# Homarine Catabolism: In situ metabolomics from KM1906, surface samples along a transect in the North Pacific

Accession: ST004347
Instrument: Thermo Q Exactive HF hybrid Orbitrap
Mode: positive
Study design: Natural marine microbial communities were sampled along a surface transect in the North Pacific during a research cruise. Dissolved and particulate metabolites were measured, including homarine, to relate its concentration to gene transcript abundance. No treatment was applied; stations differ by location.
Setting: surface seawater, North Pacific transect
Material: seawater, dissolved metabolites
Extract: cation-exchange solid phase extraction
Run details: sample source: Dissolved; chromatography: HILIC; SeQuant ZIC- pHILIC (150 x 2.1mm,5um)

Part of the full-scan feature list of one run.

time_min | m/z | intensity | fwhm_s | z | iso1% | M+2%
5.55 | 181.109 | 2.4e4 | 5 | - | - | -
5.55 | 338.056 | 2.2e4 | 7 | - | - | -
5.57 | 207.018 | 5.2e4 | 154 | - | - | -
5.57 | 84.058 | 4.6e4 | 26 | - | - | -
5.57 | 66.035 | 3.5e4 | 26 | - | - | -
5.57 | 124.015 | 2.6e4 | 15 | - | - | -
5.57 | 95.069 | 2.1e4 | 5 | - | - | -
5.58 | 148.112 | 3.8e4 | 40 | - | - | -
5.58 | 226.160 | 3.7e4 | 34 | - | - | -
5.58 | 97.992 | 2.1e4 | 9 | - | - | -
5.58 | 152.128 | 1.9e4 | 8 | - | - | -
5.58 | 218.212 | 1.9e4 | 7 | - | - | -
5.60 | 124.039 | 9.3e4 | 15 | - | - | -
5.60 | 134.090 | 6.0e4 | 30 | - | - | -
5.61 | 167.107 | 3.6e4 | 29 | - | - | -
5.61 | 117.111 | 2.1e4 | 9 | - | - | -
5.63 | 230.045 | 2.8e4 | 57 | - | - | -
5.63 | 84.081 | 2.0e4 | 12 | - | - | -
5.64 | 290.269 | 5.5e4 | 90 | - | - | -
5.64 | 424.263 | 5.1e4 | 179 | - | - | -
5.64 | 318.028 | 4.3e4 | 26 | - | - | -
5.64 | 289.248 | 3.2e4 | 83 | - | - | -
5.64 | 388.212 | 2.8e4 | 34 | - | - | -
5.64 | 79.042 | 2.6e4 | 9 | - | - | -
5.64 | 160.133 | 2.6e4 | 7 | - | - | -
5.66 | 200.133 | 6.7e4 | 21 | - | - | -
5.66 | 708.511 | 4.7e4 | 25 | - | - | -
5.66 | 96.077 | 4.0e4 | 29 | - | - | -
5.66 | 116.127 | 3.7e4 | 70 | - | - | -
5.67 | 144.087 | 3.7e4 | 18 | - | - | -
5.67 | 314.147 | 3.1e4 | 9 | - | - | -
5.67 | 475.298 | 2.5e4 | 5 | - | - | -
5.69 | 144.084 | 8.3e4 | 32 | - | - | -
5.69 | 127.050 | 4.1e4 | 55 | - | - | -
5.70 | 358.201 | 7.5e4 | 74 | - | - | -
5.70 | 169.122 | 2.8e4 | 111 | - | - | -
5.70 | 151.091 | 2.8e4 | 13 | - | - | -
5.72 | 140.143 | 3.2e4 | 50 | - | - | -
5.72 | 186.196 | 3.1e4 | 57 | - | - | -
5.72 | 101.108 | 3.0e4 | 18 | - | - | -
5.72 | 112.051 | 2.6e4 | 6 | - | - | -
5.72 | 438.379 | 2.5e4 | 8 | - | - | -
5.72 | 316.188 | 2.3e4 | 23 | - | - | -
5.73 | 141.508 | 5.2e4 | 13 | - | - | -
5.73 | 227.356 | 4.8e4 | 21 | - | - | -
5.73 | 216.095 | 4.2e4 | 93 | - | - | -
5.73 | 218.211 | 3.0e4 | 6 | - | - | -
5.73 | 680.481 | 2.9e4 | 10 | - | - | -
5.73 | 133.084 | 2.8e4 | 6 | - | - | -
5.73 | 398.994 | 2.3e4 | 4 | - | - | -
5.75 | 143.081 | 6.7e4 | 29 | - | - | -
5.75 | 167.106 | 2.7e4 | 5 | - | - | -
5.75 | 338.056 | 2.5e4 | 7 | - | - | -
5.75 | 140.950 | 2.1e4 | 11 | - | - | -
5.76 | 228.232 | 4.4e4 | 87 | - | - | -
5.76 | 198.128 | 3.0e4 | 33 | - | - | -
5.76 | 133.105 | 2.9e4 | 51 | - | - | -
5.76 | 129.102 | 1.8e4 | 8 | - | - | -
5.78 | 138.066 | 3.0e4 | 15 | - | - | -
5.78 | 97.051 | 2.4e4 | 9 | - | - | -
5.78 | 224.070 | 2.2e4 | 12 | - | - | -
5.78 | 475.297 | 2.1e4 | 7 | - | - | -
5.78 | 89.060 | 1.8e4 | 24 | - | - | -
5.80 | 392.288 | 3.7e4 | 45 | - | - | -
5.80 | 75.094 | 2.7e4 | 21 | - | - | -
5.80 | 255.116 | 2.0e4 | 5 | - | - | -
5.80 | 183.149 | 1.9e4 | 70 | - | - | -
5.80 | 136.076 | 1.6e4 | 6 | - | - | -
5.81 | 244.264 | 3.1e4 | 54 | - | - | -
5.81 | 104.107 | 2.1e4 | 10 | - | - | -
5.81 | 251.223 | 1.9e4 | 17 | - | - | -
5.83 | 182.108 | 2.4e4 | 5 | - | - | -
5.84 | 125.090 | 5.5e4 | 266 | - | - | -
5.84 | 141.508 | 3.0e4 | 5 | - | - | -
5.84 | 382.877 | 2.6e4 | 5 | - | - | -
5.84 | 101.079 | 2.3e4 | 17 | - | - | -
5.86 | 183.161 | 2.2e4 | 69 | - | - | -
5.86 | 213.160 | 1.7e4 | 7 | - | - | -
5.86 | 73.040 | 1.6e4 | 12 | - | - | -
5.87 | 78.034 | 3.0e4 | 8 | - | - | -
5.87 | 96.056 | 2.0e4 | 17 | - | - | -
5.87 | 68.050 | 1.9e4 | 46 | - | - | -
5.87 | 94.053 | 1.6e4 | 7 | - | - | -
5.89 | 155.107 | 2.3e4 | 11 | - | - | -
5.89 | 91.051 | 2.2e4 | 7 | - | - | -
5.89 | 179.064 | 2.1e4 | 12 | - | - | -
5.89 | 178.123 | 1.9e4 | 30 | - | - | -
5.89 | 398.994 | 1.7e4 | 13 | - | - | -
5.89 | 181.014 | 1.6e4 | 41 | - | - | -
5.90 | 180.102 | 2.3e4 | 18 | - | - | -
5.90 | 243.207 | 2.3e4 | 72 | - | - | -
5.90 | 398.374 | 2.3e4 | 14 | - | - | -
5.90 | 114.105 | 2.1e4 | 69 | - | - | -
5.90 | 97.065 | 1.9e4 | 11 | - | - | -
5.90 | 224.071 | 1.9e4 | 43 | - | - | -
5.92 | 102.067 | 3.6e4 | 27 | - | - | -
5.92 | 107.061 | 3.5e4 | 9 | - | - | -
5.92 | 388.212 | 3.2e4 | 44 | - | - | -
5.92 | 78.956 | 1.8e4 | 20 | - | - | -
5.92 | 182.118 | 1.8e4 | 8 | - | - | -
5.92 | 356.279 | 1.6e4 | 6 | - | - | -
5.95 | 128.131 | 8.3e4 | 18 | - | - | -
5.95 | 108.045 | 4.2e4 | 31 | - | - | -
5.95 | 420.332 | 3.5e4 | 19 | - | - | -
5.95 | 114.066 | 2.8e4 | 24 | - | - | -
5.95 | 262.238 | 2.1e4 | 22 | - | - | -
5.95 | 183.168 | 1.7e4 | 6 | - | - | -
5.95 | 251.985 | 1.5e4 | 34 | - | - | -
5.96 | 338.056 | 2.2e4 | 8 | - | - | -
5.96 | 127.125 | 2.1e4 | 28 | - | - | -
5.96 | 200.128 | 2.0e4 | 53 | - | - | -
5.96 | 182.027 | 1.7e4 | 11 | - | - | -
5.96 | 151.091 | 1.6e4 | 4 | - | - | -
5.98 | 106.053 | 3.2e4 | 84 | - | - | -
5.99 | 173.130 | 2.7e4 | 27 | - | - | -
6.01 | 195.027 | 5.9e4 | 37 | - | - | -
6.02 | 137.107 | 2.5e4 | 65 | - | - | -
6.04 | 149.013 | 2.4e4 | 59 | - | - | -
6.04 | 438.379 | 2.0e4 | 43 | - | - | -
6.04 | 115.076 | 1.6e4 | 27 | - | - | -
6.06 | 149.071 | 2.8e4 | 29 | - | - | -
6.06 | 371.327 | 1.9e4 | 48 | - | - | -
6.06 | 98.060 | 1.9e4 | 9 | - | - | -
6.06 | 460.269 | 1.6e4 | 9 | - | - | -
6.06 | 128.143 | 1.5e4 | 8 | - | - | -
6.07 | 141.113 | 7.8e4 | 10 | - | - | -
6.07 | 82.066 | 1.9e4 | 11 | - | - | -
6.07 | 437.345 | 1.6e4 | 14 | - | - | -
6.07 | 334.310 | 1.5e4 | 6 | - | - | -
6.09 | 218.211 | 1.9e4 | 60 | - | - | -
6.09 | 428.276 | 1.8e4 | 36 | - | - | -
6.09 | 318.300 | 1.6e4 | 33 | - | - | -
6.10 | 343.295 | 5.6e4 | 172 | - | - | -
6.10 | 84.058 | 3.8e4 | 29 | - | - | -
6.10 | 236.952 | 3.8e4 | 26 | - | - | -
6.10 | 164.054 | 3.0e4 | 36 | - | - | -
6.10 | 339.088 | 2.0e4 | 48 | - | - | -
6.10 | 137.054 | 1.6e4 | 35 | - | - | -
6.10 | 356.880 | 1.6e4 | 17 | - | - | -
6.12 | 161.096 | 6.3e4 | 403 | - | - | -
6.12 | 199.049 | 2.2e4 | 43 | - | - | -
6.12 | 259.169 | 1.8e4 | 16 | - | - | -
6.12 | 350.326 | 1.6e4 | 14 | - | - | -
6.12 | 284.295 | 1.6e4 | 21 | - | - | -
6.13 | 128.107 | 1.9e4 | 81 | - | - | -
6.13 | 164.035 | 1.9e4 | 22 | - | - | -
6.15 | 225.135 | 2.1e4 | 56 | - | - | -
6.15 | 153.066 | 1.7e4 | 22 | - | - | -
6.15 | 170.154 | 1.7e4 | 53 | - | - | -
6.15 | 183.102 | 1.6e4 | 20 | - | - | -
6.15 | 496.876 | 1.6e4 | 7 | - | - | -
6.15 | 288.113 | 1.5e4 | 7 | - | - | -
6.16 | 304.248 | 2.5e4 | 66 | - | - | -
6.16 | 352.047 | 2.2e4 | 29 | - | - | -
6.18 | 357.098 | 2.9e4 | 112 | - | - | -
6.18 | 154.086 | 1.8e4 | 28 | - | - | -
6.18 | 268.154 | 1.6e4 | 7 | - | - | -
6.18 | 256.059 | 1.5e4 | 17 | - | - | -
6.19 | 180.952 | 1.9e4 | 32 | - | - | -
6.19 | 157.170 | 1.8e4 | 18 | - | - | -
6.21 | 209.013 | 2.1e4 | 60 | - | - | -
6.21 | 475.297 | 1.8e4 | 20 | - | - | -
6.21 | 132.121 | 1.7e4 | 20 | - | - | -
6.26 | 366.373 | 1.9e4 | 20 | - | - | -
6.27 | 140.959 | 6.0e4 | 35 | - | - | -
6.27 | 105.070 | 1.8e4 | 26 | - | - | -
6.27 | 111.081 | 1.8e4 | 17 | - | - | -
6.30 | 164.045 | 3.5e4 | 41 | - | - | -
6.30 | 180.102 | 1.7e4 | 30 | - | - | -
6.30 | 150.128 | 1.7e4 | 17 | - | - | -
6.30 | 182.118 | 1.7e4 | 17 | - | - | -
6.30 | 358.234 | 1.6e4 | 21 | - | - | -
6.30 | 139.112 | 1.6e4 | 35 | - | - | -
6.32 | 117.111 | 2.0e4 | 27 | - | - | -
6.32 | 230.085 | 1.6e4 | 15 | - | - | -
6.32 | 432.238 | 1.6e4 | 26 | - | - | -
6.34 | 382.130 | 1.7e4 | 46 | - | - | -
6.35 | 273.254 | 2.0e4 | 60 | - | - | -
6.35 | 88.022 | 1.7e4 | 23 | - | - | -
6.37 | 162.066 | 2.6e4 | 23 | - | - | -
6.38 | 222.149 | 1.5e4 | 5 | - | - | -
6.38 | 334.310 | 1.5e4 | 17 | - | - | -
6.40 | 262.238 | 1.8e4 | 7 | - | - | -
6.41 | 141.113 | 9.4e4 | 23 | - | - | -
6.41 | 141.983 | 1.7e4 | 29 | - | - | -
6.43 | 256.165 | 3.5e4 | 91 | - | - | -
6.43 | 178.107 | 1.9e4 | 28 | - | - | -
6.43 | 475.298 | 1.6e4 | 24 | - | - | -
6.44 | 425.267 | 1.7e4 | 34 | - | - | -
6.44 | 199.144 | 1.5e4 | 14 | - | - | -
6.46 | 287.952 | 5.6e4 | 34 | - | - | -
6.46 | 206.140 | 4.0e4 | 64 | - | - | -
6.46 | 193.134 | 2.8e4 | 67 | - | - | -
6.46 | 340.348 | 1.9e4 | 34 | - | - | -
6.49 | 122.060 | 2.0e4 | 77 | - | - | -
6.49 | 230.175 | 1.7e4 | 27 | - | - | -
6.49 | 105.070 | 1.6e4 | 14 | - | - | -
6.51 | 153.127 | 1.5e4 | 5 | - | - | -
6.52 | 225.033 | 1.9e4 | 27 | - | - | -
6.54 | 316.285 | 2.3e4 | 59 | - | - | -
